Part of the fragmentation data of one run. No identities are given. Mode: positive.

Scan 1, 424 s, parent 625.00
strong (>30%): 207.065 240.233 265.108 272.238 284.237 286.253
medium (5-30%): 149.024 268.207 274.254 280.207 282.222 296.238 298.253 559.252

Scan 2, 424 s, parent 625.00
strong (>30%): 240.233
medium (5-30%): 149.024 207.066 241.236 265.108 272.238 274.254 282.222 284.237 286.254 296.238 298.253 445.270 559.252

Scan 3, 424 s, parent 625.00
strong (>30%): 240.233
medium (5-30%): 149.024 207.065 241.236 265.108 272.238 274.253 280.206 284.238 286.253 296.238 298.253 445.270 559.251

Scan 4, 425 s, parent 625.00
strong (>30%): 240.233
medium (5-30%): 149.024 207.065 241.236 265.108 272.238 274.254 284.237 286.254 296.238 298.253 365.277 511.158 559.251

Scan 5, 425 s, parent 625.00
strong (>30%): 240.233
medium (5-30%): 149.023 207.066 241.236 265.108 272.238 284.238 286.253 296.238 298.253 365.277 510.272 511.159 559.253

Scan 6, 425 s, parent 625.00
strong (>30%): 240.233
medium (5-30%): 149.024 207.066 241.236 265.108 272.238 284.238 286.254 296.238 298.253 365.278 510.272 511.158 559.253

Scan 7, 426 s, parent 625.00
strong (>30%): 240.233 286.254
medium (5-30%): 149.024 207.066 241.236 265.108 272.237 280.207 284.238 298.253 349.198 365.279 510.273 511.158

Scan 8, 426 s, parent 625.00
strong (>30%): 207.066 240.233 265.108 272.238 284.237 286.254 298.253
medium (5-30%): 149.024 268.206 275.163 280.206 309.132 349.199 511.159

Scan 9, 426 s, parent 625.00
strong (>30%): 149.024 207.066 240.233 265.107 272.238 284.237 286.253 298.254 309.131
medium (5-30%): 275.163 280.206 296.238 349.198 515.225

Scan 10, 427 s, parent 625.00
strong (>30%): 149.024 207.066 265.107 272.238 275.163 284.238 286.254 298.254 309.132 515.225
medium (5-30%): 91.055 240.233 280.206 296.238

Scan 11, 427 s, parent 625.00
strong (>30%): 149.024 207.066 265.108 272.238 275.163 284.238 286.253 298.254 515.226
medium (5-30%): 91.055 268.207 280.206 296.238 309.132

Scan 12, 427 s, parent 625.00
strong (>30%): 149.024 207.066 265.108 272.238 275.162 284.238 286.253 298.253 515.225
medium (5-30%): 91.054 268.206 280.206 296.238 339.157

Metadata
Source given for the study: cover crops
Sample: setting: hydroponic; method: UPLC T3 column, positive mode, Q-TOF DIA; material: root exudate
Data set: CoverCrop RootExudates LCMS/MS DIA
Accession: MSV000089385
